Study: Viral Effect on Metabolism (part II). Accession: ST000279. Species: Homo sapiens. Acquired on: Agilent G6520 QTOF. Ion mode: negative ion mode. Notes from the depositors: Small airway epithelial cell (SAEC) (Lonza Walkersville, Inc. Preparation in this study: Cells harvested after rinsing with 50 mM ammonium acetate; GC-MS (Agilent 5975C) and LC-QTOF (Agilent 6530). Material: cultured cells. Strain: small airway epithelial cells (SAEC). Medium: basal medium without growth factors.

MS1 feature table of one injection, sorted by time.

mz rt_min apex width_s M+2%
774.555 2.37 2.2e3 5 -
211.132 2.37 2.1e3 6 -
754.542 2.37 1.7e3 5 -
871.682 2.39 4.8e3 4 -
842.590 2.39 4.7e3 4 -
733.546 2.39 3.6e3 4 -
734.537 2.39 3.0e3 8 -
554.343 2.41 3.4e3 5 -
581.366 2.41 2.5e3 10 -
580.359 2.41 2.3e3 5 -
582.365 2.41 2.0e3 6 -
433.293 2.42 3.4e3 9 -
461.053 2.42 2.5e3 6 -
540.363 2.42 2.0e3 4 -
556.326 2.42 1.7e3 5 -
236.050 2.42 1.6e3 8 -
407.277 2.44 2.0e3 19 -
296.083 2.44 2.0e3 10 -
275.219 2.46 1.9e3 18 -
529.157 2.47 4.9e3 6 -
635.295 2.47 4.6e3 6 -
366.109 2.47 4.5e3 5 -
356.103 2.47 2.5e3 10 -
413.128 2.47 2.3e3 5 -
344.984 2.49 1.8e3 8 -
780.582 2.51 2.9e3 15 -
844.946 2.51 2.7e3 9 -
1110.670 2.51 1.6e3 8 -
764.525 2.52 4.8e3 7 -
778.573 2.52 4.6e3 9 -
1094.673 2.52 3.3e3 8 43
1092.658 2.52 3.2e3 8 -
774.542 2.52 2.6e3 8 -
1090.645 2.52 2.1e3 7 -
1108.655 2.52 1.9e3 7 -
1084.654 2.54 5.0e3 15 47
738.509 2.54 4.2e3 11 -
1066.643 2.54 4.1e3 15 -
746.523 2.54 3.9e3 6 -
1064.628 2.54 2.5e3 14 -
116.963 2.54 2.2e3 64 -
403.134 2.54 1.8e3 66 -
254.075 2.54 1.6e3 8 -
131.034 2.56 2.2e3 45 -
289.075 2.56 2.1e3 10 -
243.064 2.56 2.1e3 6 -
461.045 2.56 2.0e3 60 -
1082.639 2.56 1.8e3 13 -
720.497 2.57 3.0e3 10 -
266.090 2.57 2.5e3 36 -
1056.625 2.59 4.2e3 14 -
1058.636 2.59 3.4e3 15 -
712.494 2.61 5.1e3 11 -
399.070 2.61 4.5e3 9 -
326.111 2.61 4.2e3 39 -
176.984 2.61 3.2e3 57 -
521.172 2.61 2.6e3 88 -
746.535 2.62 2.5e3 7 -
157.086 2.62 1.6e3 17 -
727.187 2.64 4.2e3 37 -
1040.629 2.64 3.9e3 13 -
670.479 2.64 3.7e3 9 -
741.184 2.64 1.8e3 45 -
660.460 2.66 3.1e3 9 -
644.465 2.66 2.8e3 8 -
1057.629 2.66 2.6e3 14 -
383.113 2.66 2.0e3 20 -
254.077 2.66 1.8e3 6 -
730.553 2.66 1.7e3 7 -
423.293 2.66 1.6e3 20 -
397.135 2.66 1.6e3 45 -
401.056 2.67 4.1e3 37 -
365.104 2.67 2.6e3 23 -
1030.607 2.67 2.2e3 12 -
275.104 2.67 1.8e3 14 -
1028.595 2.67 1.7e3 12 -
395.260 2.67 1.6e3 20 -
153.018 2.67 1.6e3 62 -
344.117 2.67 1.6e3 37 -
1059.642 2.69 2.0e3 16 -
407.057 2.69 2.0e3 47 -
409.277 2.69 1.7e3 13 -
183.018 2.69 1.6e3 37 -
1068.658 2.71 3.3e3 17 -
543.154 2.71 2.8e3 60 -
287.101 2.72 2.4e3 24 -
194.987 2.72 2.1e3 32 -
201.037 2.72 1.9e3 56 -
283.031 2.74 2.6e3 24 -
381.083 2.74 1.9e3 43 -
307.160 2.74 1.9e3 26 -
268.151 2.74 1.7e3 19 -
744.953 2.76 4.0e3 24 -
279.038 2.76 1.6e3 28 -
544.966 2.77 3.2e3 35 -
558.319 2.77 3.0e3 9 28
353.051 2.77 2.6e3 9 -
279.128 2.77 2.0e3 17 -
694.956 2.79 3.7e3 23 -
644.959 2.81 3.8e3 23 -
539.141 2.81 2.4e3 63 -
271.031 2.81 2.3e3 34 -
472.181 2.82 2.6e3 40 -
243.063 2.82 2.6e3 37 -
564.396 2.82 2.5e3 8 -
405.105 2.82 2.1e3 26 -
532.305 2.82 2.0e3 14 -
255.026 2.82 1.6e3 24 -
556.304 2.82 1.6e3 8 -
848.406 2.84 4.1e3 10 -
528.274 2.84 3.8e3 10 -
400.112 2.84 2.2e3 14 -
529.270 2.84 1.9e3 6 -
244.988 2.84 1.8e3 35 -
580.968 2.84 1.6e3 34 -
659.510 2.84 1.6e3 7 -
504.272 2.86 3.7e3 6 -
257.047 2.86 3.1e3 55 -
289.075 2.86 2.5e3 35 -
275.105 2.86 2.3e3 15 -
220.068 2.86 2.0e3 10 -
286.048 2.86 1.9e3 49 -
125.020 2.86 1.7e3 38 -
530.965 2.87 2.0e3 28 -
581.366 2.87 1.8e3 112 -
825.562 2.89 4.9e3 9 -
821.533 2.89 4.6e3 10 -
594.962 2.89 4.1e3 24 -
291.100 2.89 1.9e3 26 -
489.278 2.91 4.8e3 12 -
180.991 2.91 4.6e3 53 -
819.521 2.91 3.2e3 10 -
480.971 2.91 2.4e3 28 -
483.131 2.91 2.4e3 57 -
490.289 2.92 1.8e3 15 -
793.501 2.94 4.5e3 10 -
494.968 2.94 3.3e3 31 -
1113.632 2.94 2.4e3 9 -
132.014 2.94 2.1e3 49 -
1041.042 2.94 1.6e3 353 -
767.485 2.96 4.8e3 10 -
1115.648 2.96 4.4e3 10 -
444.972 2.97 3.8e3 34 -
1087.618 2.97 2.9e3 11 -
768.500 2.97 2.6e3 10 -
759.519 2.97 1.8e3 8 -
497.309 2.97 1.6e3 8 -
424.114 2.97 1.6e3 29 -
409.262 2.99 4.5e3 8 -
380.976 2.99 4.1e3 35 -
453.285 2.99 2.5e3 10 -
472.177 2.99 2.4e3 7 -
806.428 2.99 2.2e3 15 -
255.029 2.99 1.7e3 14 -
365.240 3.01 4.2e3 8 -
741.473 3.01 3.1e3 9 -
430.974 3.01 2.9e3 36 -
439.274 3.01 1.9e3 12 -
504.288 3.01 1.9e3 10 -
806.435 3.01 1.9e3 12 -
474.279 3.02 3.1e3 9 -
395.247 3.04 3.1e3 8 -
557.326 3.04 2.2e3 12 -
804.417 3.04 1.8e3 14 -
279.137 3.04 1.6e3 10 -
778.400 3.06 4.0e3 13 23
513.308 3.06 3.9e3 10 -
351.221 3.06 3.6e3 11 -
693.468 3.06 2.1e3 18 -
715.469 3.06 1.8e3 7 -
476.279 3.07 3.1e3 21 -
820.408 3.07 3.0e3 14 -
777.555 3.07 2.8e3 17 -
503.281 3.07 2.3e3 7 -
500.276 3.09 3.7e3 14 -
691.452 3.09 2.7e3 17 -
556.281 3.09 2.3e3 10 -
663.329 3.09 2.1e3 15 -
679.323 3.09 1.9e3 12 -
723.350 3.09 1.6e3 9 -
821.422 3.09 1.6e3 13 -
394.975 3.11 4.1e3 41 -
344.984 3.11 3.0e3 45 -
275.104 3.11 2.7e3 14 -
174.060 3.11 1.8e3 54 -
368.978 3.11 1.6e3 6 -
285.266 3.11 1.6e3 8 -
383.115 3.11 1.6e3 10 -
1089.632 3.12 3.8e3 16 25
377.232 3.12 3.1e3 6 -
485.276 3.12 3.1e3 12 -
351.097 3.12 1.9e3 37 -
529.298 3.12 1.8e3 13 -
411.238 3.12 1.7e3 8 -
452.276 3.14 4.8e3 15 -
255.027 3.14 1.8e3 21 -
249.051 3.16 4.6e3 6 -
367.212 3.16 3.4e3 11 -
807.422 3.16 3.1e3 9 -
268.151 3.16 2.1e3 10 -
130.993 3.17 4.6e3 59 -
581.512 3.17 2.3e3 11 -
563.145 3.17 1.8e3 52 -
451.266 3.17 1.8e3 17 -
439.086 3.17 1.7e3 25 -
695.319 3.17 1.6e3 13 -
600.358 3.19 2.2e3 9 -
363.215 3.21 2.4e3 8 -
444.230 3.21 1.8e3 7 -
222.135 3.21 1.8e3 36 -
607.376 3.22 2.6e3 8 -
651.291 3.22 2.1e3 9 -
365.257 3.22 1.6e3 8 -
349.205 3.24 4.9e3 10 23
445.226 3.24 1.8e3 8 -
285.259 3.24 1.6e3 21 -
395.389 3.26 2.5e3 10 -
212.088 3.27 4.6e3 8 -
157.084 3.27 1.7e3 10 -
248.056 3.27 1.6e3 17 -
268.149 3.31 2.7e3 24 -
335.190 3.31 1.7e3 10 -
170.080 3.34 2.2e3 21 -
413.127 3.36 3.8e3 63 -
250.145 3.36 1.9e3 10 -
667.301 3.37 4.3e3 12 -
207.013 3.37 3.1e3 126 -
275.106 3.37 2.3e3 5 -
236.048 3.37 1.9e3 49 -
494.182 3.39 4.1e3 42 -
337.232 3.39 2.3e3 4 -
194.988 3.39 2.1e3 31 -
244.986 3.39 2.0e3 31 -
214.051 3.39 1.8e3 9 -
351.094 3.39 1.6e3 9 -
397.143 3.39 1.6e3 10 -
183.014 3.41 4.2e3 21 -
473.211 3.41 3.2e3 18 -
397.139 3.41 1.7e3 9 -
397.333 3.41 1.6e3 13 -
357.175 3.41 1.6e3 25 -
132.998 3.42 2.4e3 37 -
248.054 3.42 1.8e3 17 -
391.357 3.42 1.7e3 9 -
283.031 3.44 4.4e3 23 -
405.115 3.44 2.1e3 6 -
199.079 3.44 1.7e3 32 -
611.262 3.44 1.7e3 46 -
381.369 3.44 1.6e3 21 -
446.226 3.46 3.2e3 12 -
184.059 3.46 3.0e3 29 -
132.015 3.46 2.1e3 38 -
95.014 3.46 1.7e3 62 -
653.285 3.47 4.6e3 11 -
307.161 3.47 3.5e3 20 -
400.115 3.47 3.2e3 41 -
174.045 3.47 1.9e3 5 -
315.108 3.47 1.9e3 9 -
361.186 3.47 1.6e3 16 -
205.054 3.49 3.7e3 137 -
337.243 3.49 2.8e3 25 -
334.145 3.49 1.8e3 48 -
363.323 3.49 1.7e3 13 -
339.326 3.51 4.8e3 12 -
295.181 3.51 4.1e3 7 -
398.120 3.51 3.9e3 40 -
85.030 3.51 3.0e3 84 -
337.229 3.51 2.7e3 10 -
149.045 3.51 2.7e3 37 -
279.130 3.51 2.4e3 9 -
107.036 3.51 2.4e3 25 -
363.327 3.51 2.2e3 10 -
322.212 3.51 2.0e3 13 -
347.160 3.51 1.8e3 46 -
131.034 3.52 3.7e3 31 -
383.117 3.52 1.6e3 14 -
639.270 3.54 3.0e3 12 -
528.162 3.54 2.4e3 33 -
214.051 3.54 2.2e3 19 -
547.170 3.54 1.9e3 29 -
481.296 3.54 1.7e3 6 -
249.050 3.56 4.5e3 7 -
530.161 3.56 2.5e3 42 -
370.281 3.56 1.9e3 10 -
125.020 3.56 1.6e3 32 -
355.286 3.57 3.5e3 14 -
313.239 3.57 2.9e3 10 -
335.295 3.57 1.9e3 11 -
327.171 3.57 1.7e3 6 -
381.089 3.57 1.7e3 40 -
482.178 3.57 1.6e3 30 -
181.067 3.59 3.3e3 39 -
174.030 3.59 2.1e3 9 -
337.135 3.59 1.6e3 21 -
323.186 3.59 1.6e3 16 -
1026.626 3.61 2.3e3 17 63
910.549 3.61 2.1e3 17 -
518.131 3.61 1.8e3 19 -
410.187 3.62 1.9e3 26 -
223.025 3.62 1.6e3 15 -
216.037 3.64 2.5e3 41 -
333.279 3.64 2.1e3 13 -
307.156 3.64 1.8e3 15 -
899.587 3.64 1.7e3 12 94
907.532 3.64 1.7e3 18 -
355.154 3.64 1.7e3 19 -
367.350 3.64 1.6e3 10 -
911.562 3.66 4.5e3 15 -
909.545 3.66 4.0e3 16 -
70.067 3.66 2.5e3 56 -
294.118 3.66 2.2e3 19 -
356.264 3.67 1.9e3 8 -
869.551 3.69 2.0e3 15 -
157.079 3.69 1.6e3 17 -
299.257 3.72 3.3e3 16 -
309.163 3.72 2.1e3 20 -
354.248 3.72 2.0e3 13 -
251.094 3.74 2.3e3 7 -
250.023 3.74 2.1e3 8 -
881.517 3.76 2.3e3 17 -
1000.610 3.76 2.0e3 19 -
174.044 3.76 1.8e3 12 -
625.380 3.77 2.9e3 15 -
174.048 3.77 1.9e3 7 -
308.185 3.77 1.6e3 14 -
461.250 3.79 2.1e3 7 -
843.536 3.81 2.8e3 17 -
365.262 3.81 1.8e3 14 -
303.231 3.82 2.3e3 17 -
422.323 3.82 2.2e3 17 -
171.103 3.84 3.5e3 87 -
318.124 3.84 2.2e3 30 -
473.204 3.86 3.1e3 29 -
855.499 3.86 2.4e3 19 -
339.198 3.86 2.4e3 77 -
399.099 3.87 4.2e3 8 -
307.162 3.87 1.6e3 12 -
794.525 3.89 3.4e3 15 -
817.521 3.89 1.9e3 14 -
507.332 3.89 1.9e3 6 -
974.593 3.91 1.7e3 17 -
271.227 3.92 4.8e3 31 -
295.175 3.92 4.1e3 43 -
386.272 3.92 4.1e3 17 -
373.174 3.92 2.9e3 29 -
327.163 3.92 1.9e3 8 -
277.215 3.92 1.6e3 13 -
265.041 3.92 1.6e3 14 -
972.578 3.92 1.6e3 19 -
384.257 3.94 3.8e3 14 -
795.531 3.94 2.8e3 17 -
132.999 3.94 2.4e3 39 -
829.484 3.94 2.0e3 17 -
267.231 3.96 3.7e3 19 -
337.237 3.96 3.0e3 81 -
339.201 3.96 2.2e3 7 -
214.050 3.96 1.9e3 10 -
435.291 3.96 1.7e3 9 -
347.143 3.96 1.7e3 20 -
903.562 3.96 1.6e3 17 -
356.170 3.97 3.2e3 11 -
494.173 3.97 2.3e3 7 -
250.019 3.97 2.0e3 25 -
406.120 3.97 1.9e3 10 -
397.149 3.97 1.7e3 16 -
265.036 3.97 1.6e3 20 -
359.244 3.99 2.6e3 13 -
394.290 3.99 2.3e3 17 -
410.181 3.99 2.2e3 15 -
781.481 4.01 2.7e3 16 -
201.038 4.01 2.1e3 25 -
330.079 4.01 2.0e3 70 -
535.304 4.02 3.4e3 17 -
700.360 4.02 2.5e3 18 -
533.287 4.02 2.4e3 17 -
115.067 4.02 2.3e3 36 -
433.289 4.02 1.9e3 22 -
383.119 4.02 1.6e3 16 -
248.052 4.02 1.6e3 12 -
212.066 4.04 3.9e3 56 -
272.107 4.04 2.8e3 36 -
251.202 4.04 2.2e3 16 -
291.155 4.04 1.6e3 22 -
469.159 4.04 1.6e3 25 -
295.222 4.06 2.9e3 40 -
274.056 4.06 2.4e3 45 -
355.154 4.06 2.2e3 25 -
494.162 4.07 2.4e3 18 -
181.067 4.07 1.8e3 29 -
291.102 4.09 3.0e3 88 -
420.138 4.09 2.1e3 36 -
410.188 4.09 2.0e3 20 -
851.404 4.09 1.8e3 22 -
286.049 4.09 1.6e3 16 -
399.088 4.11 3.6e3 10 -
290.038 4.11 3.3e3 63 -
516.147 4.11 2.7e3 54 -
447.137 4.11 2.1e3 18 -
313.229 4.11 1.6e3 6 -
295.126 4.12 4.8e3 62 -
